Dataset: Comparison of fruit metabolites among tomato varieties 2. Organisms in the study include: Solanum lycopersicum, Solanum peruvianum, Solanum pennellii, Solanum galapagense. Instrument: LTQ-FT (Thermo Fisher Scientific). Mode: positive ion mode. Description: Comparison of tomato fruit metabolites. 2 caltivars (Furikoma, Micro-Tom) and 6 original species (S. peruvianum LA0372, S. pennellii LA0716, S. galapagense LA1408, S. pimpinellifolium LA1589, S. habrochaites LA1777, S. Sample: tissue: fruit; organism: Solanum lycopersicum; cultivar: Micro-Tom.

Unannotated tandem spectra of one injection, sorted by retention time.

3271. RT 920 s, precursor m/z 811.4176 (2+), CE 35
mz | I
----- | -----
666.3898 | 14
680.2465 | 37
680.9982 | 11
722.9444 | 13
736.9210 | 100
737.8792 | 5
788.4959 | 19
793.6205 | 8
1065.5558 | 5
1066.6238 | 6
1164.4138 | 7
1165.5497 | 13
1166.4875 | 5
1222.5397 | 6

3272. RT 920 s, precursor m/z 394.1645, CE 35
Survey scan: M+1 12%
mz | I
----- | -----
162.1278 | 11
248.1598 | 38
265.1018 | 100
319.2425 | 9

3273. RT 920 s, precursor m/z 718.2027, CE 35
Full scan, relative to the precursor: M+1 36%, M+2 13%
mz | I
----- | -----
273.0980 | 100
417.2042 | 4
434.9539 | 15
555.4289 | 6
556.0408 | 35
596.9714 | 6

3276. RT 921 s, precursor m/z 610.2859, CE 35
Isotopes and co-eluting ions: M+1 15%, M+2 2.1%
mz | I
----- | -----
195.0688 | 16
196.1954 | 6
236.1782 | 7
365.1972 | 8
366.1929 | 14
368.1854 | 7
369.2158 | 9
397.1619 | 44
398.2183 | 100
436.1531 | 7
437.1851 | 12
448.2044 | 51
449.2860 | 89
578.1385 | 40
592.2816 | 4
593.2595 | 6

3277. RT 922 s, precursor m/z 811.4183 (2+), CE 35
mz | I
----- | -----
666.1724 | 10
666.8914 | 5
680.2347 | 48
680.9651 | 17
723.0269 | 17
728.0725 | 7
736.7907 | 100
737.4611 | 31
788.3719 | 19
789.0347 | 6
793.6653 | 10
1065.5266 | 5
1066.4595 | 7
1164.5067 | 8
1165.5410 | 21
1166.6056 | 6
1222.5784 | 8

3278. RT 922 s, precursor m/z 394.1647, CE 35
mz | I
----- | -----
162.0938 | 9
230.1081 | 5
248.1009 | 34
265.0982 | 100
319.2211 | 9

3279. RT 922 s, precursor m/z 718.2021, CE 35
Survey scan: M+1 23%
mz | I
----- | -----
273.0715 | 100
417.0594 | 5
434.9996 | 13
555.9335 | 44

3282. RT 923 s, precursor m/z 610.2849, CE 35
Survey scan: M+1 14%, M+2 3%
mz | I
----- | -----
195.1272 | 13
196.1027 | 6
236.3001 | 7
365.2088 | 4
366.3461 | 12
368.2464 | 7
369.1898 | 12
397.2119 | 39
398.2330 | 100
436.1456 | 6
437.1410 | 15
448.2537 | 44
449.2416 | 100
578.2156 | 39

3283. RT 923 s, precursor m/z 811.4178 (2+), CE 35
mz | I
----- | -----
666.2943 | 15
667.0090 | 5
680.2507 | 50
680.9598 | 16
722.9146 | 19
727.9644 | 7
736.7784 | 100
737.4870 | 32
788.3094 | 16
789.0176 | 7
793.6169 | 11
802.1044 | 4
995.3706 | 4
1066.4636 | 9
1164.5386 | 10
1165.5177 | 22
1166.4921 | 6
1222.5012 | 9

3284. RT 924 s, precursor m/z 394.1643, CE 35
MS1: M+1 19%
mz | I
----- | -----
162.0988 | 9
230.0332 | 6
247.9641 | 41
265.1140 | 100
319.1816 | 10

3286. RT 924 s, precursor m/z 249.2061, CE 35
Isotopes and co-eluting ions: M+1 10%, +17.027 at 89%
mz | I
----- | -----
101.1245 | 11
115.1516 | 35
117.1061 | 11
135.1101 | 4
173.0266 | 100
175.0476 | 18
193.2290 | 8
203.1844 | 17
207.1021 | 6
220.1845 | 13
221.1057 | 6
231.1344 | 32

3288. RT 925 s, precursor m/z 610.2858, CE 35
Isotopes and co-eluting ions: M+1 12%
mz | I
----- | -----
195.0697 | 13
196.2141 | 8
237.2193 | 4
365.2993 | 7
366.3399 | 12
368.2048 | 5
369.2543 | 10
397.2228 | 41
398.2114 | 100
435.2443 | 4
436.1906 | 7
437.1614 | 15
448.1673 | 48
449.2013 | 97
577.6587 | 5
578.2746 | 30
592.2780 | 5

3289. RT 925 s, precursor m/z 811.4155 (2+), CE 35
mz | I
----- | -----
666.3146 | 8
680.2288 | 40
680.9831 | 13
722.8180 | 11
723.5213 | 5
736.9638 | 100
788.2984 | 15
789.0313 | 7
793.7016 | 11
1065.5580 | 5
1066.5013 | 6
1164.5911 | 8
1165.5510 | 15
1166.6104 | 5
1222.5205 | 7

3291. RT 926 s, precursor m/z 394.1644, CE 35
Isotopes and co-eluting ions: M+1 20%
mz | I
----- | -----
162.1320 | 6
230.0972 | 7
247.1888 | 5
248.0602 | 34
265.0847 | 100
319.2016 | 8

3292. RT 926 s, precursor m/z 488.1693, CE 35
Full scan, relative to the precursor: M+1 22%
mz | I
----- | -----
179.0418 | 7
181.1132 | 5
308.0851 | 100

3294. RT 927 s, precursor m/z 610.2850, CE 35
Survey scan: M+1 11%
mz | I
----- | -----
195.1244 | 18
196.1406 | 7
236.1392 | 9
237.2127 | 5
365.2397 | 8
366.2466 | 10
368.2083 | 7
369.2623 | 10
397.3448 | 54
398.3573 | 98
436.2722 | 8
437.2219 | 12
448.2546 | 56
449.2567 | 100
577.6986 | 5
578.3399 | 34
592.2962 | 4

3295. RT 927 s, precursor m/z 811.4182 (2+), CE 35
mz | I
----- | -----
666.2162 | 13
666.9864 | 5
680.2430 | 37
680.9756 | 11
722.9426 | 14
728.1371 | 7
736.9286 | 100
737.9363 | 8
788.5007 | 18
793.2802 | 5
794.1022 | 6
1065.3728 | 4
1066.4556 | 6
1164.4463 | 6
1165.5447 | 18
1222.6127 | 7

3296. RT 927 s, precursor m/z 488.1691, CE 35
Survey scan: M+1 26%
mz | I
----- | -----
179.1235 | 7
181.0779 | 5
308.0915 | 100

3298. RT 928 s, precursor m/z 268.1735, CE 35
mz | I
----- | -----
250.2729 | 6
251.2064 | 100

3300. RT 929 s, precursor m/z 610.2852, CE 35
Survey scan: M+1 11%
mz | I
----- | -----
195.0966 | 14
196.1547 | 6
236.1281 | 7
365.2874 | 6
366.2742 | 12
368.1921 | 5
369.1789 | 12
397.2560 | 44
398.2202 | 100
436.1666 | 7
437.2306 | 12
448.1562 | 45
449.1713 | 89
578.2323 | 37
593.2156 | 4

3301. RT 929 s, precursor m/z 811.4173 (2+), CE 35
mz | I
----- | -----
666.2448 | 11
666.9883 | 5
680.2553 | 55
680.9824 | 17
722.9683 | 16
736.7670 | 100
737.4764 | 29
788.2394 | 14
788.9444 | 10
793.6480 | 11
802.1285 | 4
1066.3831 | 6
1164.4980 | 10
1165.5352 | 17
1166.5271 | 5
1222.4753 | 7

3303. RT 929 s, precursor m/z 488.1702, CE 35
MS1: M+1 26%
mz | I
----- | -----
179.0337 | 8
181.1408 | 5
308.0944 | 100

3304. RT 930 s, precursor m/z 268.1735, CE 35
mz | I
----- | -----
251.1359 | 100

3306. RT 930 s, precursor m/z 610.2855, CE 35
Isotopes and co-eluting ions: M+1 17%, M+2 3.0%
mz | I
----- | -----
195.0666 | 13
196.1571 | 7
236.1597 | 6
365.2144 | 5
366.2187 | 13
368.2373 | 8
369.2287 | 8
397.2131 | 41
398.2297 | 100
436.2378 | 8
437.2333 | 11
448.2408 | 53
449.2111 | 97
577.5626 | 5
578.2806 | 35

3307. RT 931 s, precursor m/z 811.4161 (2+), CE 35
mz | I
----- | -----
666.2977 | 12
667.0025 | 6
680.2256 | 44
680.9500 | 20
722.9268 | 18
736.7752 | 100
737.4960 | 37
788.5200 | 21
793.6376 | 13
1065.4231 | 5
1066.4646 | 7
1164.6218 | 9
1165.5540 | 15
1166.4514 | 6
1221.4460 | 4
1222.5270 | 9

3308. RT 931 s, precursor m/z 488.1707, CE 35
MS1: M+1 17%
mz | I
----- | -----
179.1310 | 6
181.1570 | 5
308.0850 | 100

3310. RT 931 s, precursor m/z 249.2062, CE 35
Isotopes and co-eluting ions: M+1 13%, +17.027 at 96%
mz | I
----- | -----
114.9650 | 42
116.9786 | 9
135.0677 | 5
168.2117 | 14
173.1513 | 100
175.1863 | 15
189.0761 | 18
193.2226 | 9
203.1598 | 17
204.9399 | 4
220.0910 | 14
220.9579 | 7
227.2506 | 31
228.2395 | 31
231.1326 | 50
232.1052 | 5

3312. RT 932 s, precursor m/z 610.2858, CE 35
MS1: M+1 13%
mz | I
----- | -----
195.0797 | 15
196.1718 | 8
236.2227 | 5
237.1431 | 4
365.2340 | 7
366.2780 | 11
368.1429 | 5
369.1789 | 10
397.2009 | 49
398.2092 | 100
436.1284 | 7
437.1785 | 16
448.1582 | 51
449.2079 | 98
578.2311 | 37
593.3454 | 4

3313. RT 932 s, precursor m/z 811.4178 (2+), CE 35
mz | I
----- | -----
666.1902 | 16
666.9464 | 5
680.1579 | 50
680.8516 | 16
722.7328 | 14
723.4371 | 7
728.6185 | 4
736.7726 | 100
737.4583 | 37
788.5370 | 27
793.6582 | 11
794.3527 | 4
802.0977 | 5
995.4493 | 5
1066.4524 | 10
1164.6410 | 10
1165.5798 | 18
1166.5721 | 5
1222.5735 | 9

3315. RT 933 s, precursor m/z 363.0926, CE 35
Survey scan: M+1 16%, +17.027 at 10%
mz | I
----- | -----
108.9909 | 7
115.0330 | 88
127.1003 | 18
145.0846 | 4
213.0689 | 21
231.0317 | 87
248.9075 | 8
326.9455 | 100
345.0104 | 35

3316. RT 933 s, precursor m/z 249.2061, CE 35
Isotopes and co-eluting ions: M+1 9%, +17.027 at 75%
mz | I
----- | -----
86.9357 | 10
101.0526 | 12
114.9423 | 43
117.0238 | 12
148.9831 | 5
157.1730 | 11
158.9977 | 6
167.0543 | 5
168.1568 | 11
173.0316 | 100
175.0507 | 19
189.0599 | 11
192.9605 | 11
199.2135 | 11
203.0303 | 19
213.1889 | 6
219.0045 | 6
220.0906 | 8
221.0668 | 25
227.0121 | 35
228.1324 | 51
231.1118 | 55

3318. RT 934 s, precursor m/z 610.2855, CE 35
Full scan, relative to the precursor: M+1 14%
mz | I
----- | -----
195.0721 | 16
196.1432 | 4
236.1116 | 8
365.2284 | 6
366.2501 | 16
368.2341 | 7
369.3124 | 11
397.2697 | 45
398.2486 | 100
436.2243 | 9
437.1737 | 11
448.2653 | 45
449.2247 | 100
577.6744 | 4
578.2830 | 37
593.1146 | 5

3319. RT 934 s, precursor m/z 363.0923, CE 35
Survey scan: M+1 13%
mz | I
----- | -----
109.1097 | 6
115.0683 | 91
127.0439 | 15
213.0310 | 20
231.0333 | 85
248.9709 | 8
327.0866 | 100
344.4217 | 4
345.0508 | 26

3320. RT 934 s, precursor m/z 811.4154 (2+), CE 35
mz | I
----- | -----
666.1515 | 17
666.8812 | 7
680.2227 | 48
681.0480 | 19
723.0043 | 20
736.7874 | 100
737.4485 | 30
788.4720 | 30
793.6046 | 8
995.4822 | 5
1065.4182 | 5
1066.4124 | 8
1164.4668 | 9
1165.4956 | 22
1166.4822 | 7
1222.4651 | 9
1223.6306 | 4

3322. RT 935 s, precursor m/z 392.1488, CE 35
mz | I
----- | -----
245.0569 | 100
263.0294 | 13
317.2167 | 5
374.1679 | 4

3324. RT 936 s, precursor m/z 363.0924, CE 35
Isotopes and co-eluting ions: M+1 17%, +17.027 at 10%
mz | I
----- | -----
109.1384 | 6
115.0726 | 85
127.1351 | 16
212.9880 | 20
231.0061 | 88
249.0424 | 7
326.9485 | 100
344.9797 | 30

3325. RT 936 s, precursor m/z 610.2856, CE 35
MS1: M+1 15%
mz | I
----- | -----
195.1106 | 12
196.1669 | 8
236.2170 | 6
237.2827 | 5
365.2000 | 7
366.3041 | 13
368.1254 | 6
369.2427 | 10
397.2515 | 48
398.2189 | 100
436.2487 | 8
437.2324 | 13
448.2751 | 53
449.2083 | 96
578.2300 | 40
592.1785 | 4

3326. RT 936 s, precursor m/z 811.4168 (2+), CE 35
mz | I
----- | -----
666.2337 | 15
680.2254 | 50
681.0053 | 16
722.7505 | 11
728.1490 | 5
736.7659 | 100
737.4765 | 29
788.4803 | 22
793.5706 | 9
995.4941 | 4
1065.4028 | 5
1066.4851 | 7
1164.4618 | 8
1165.5031 | 18
1166.4847 | 6
1222.4730 | 9
1223.4993 | 5

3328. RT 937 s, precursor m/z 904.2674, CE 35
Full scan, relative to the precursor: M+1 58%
mz | I
----- | -----
273.1306 | 6
308.1259 | 44
434.9126 | 7
470.1765 | 5
579.9478 | 5
612.9700 | 9
742.0579 | 100
775.0053 | 4

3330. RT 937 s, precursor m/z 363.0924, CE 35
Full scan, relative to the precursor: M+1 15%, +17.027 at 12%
mz | I
----- | -----
109.0789 | 7
115.0880 | 81
127.0420 | 13
213.0434 | 19
231.0631 | 64
249.0448 | 6
326.9915 | 100
344.9600 | 25
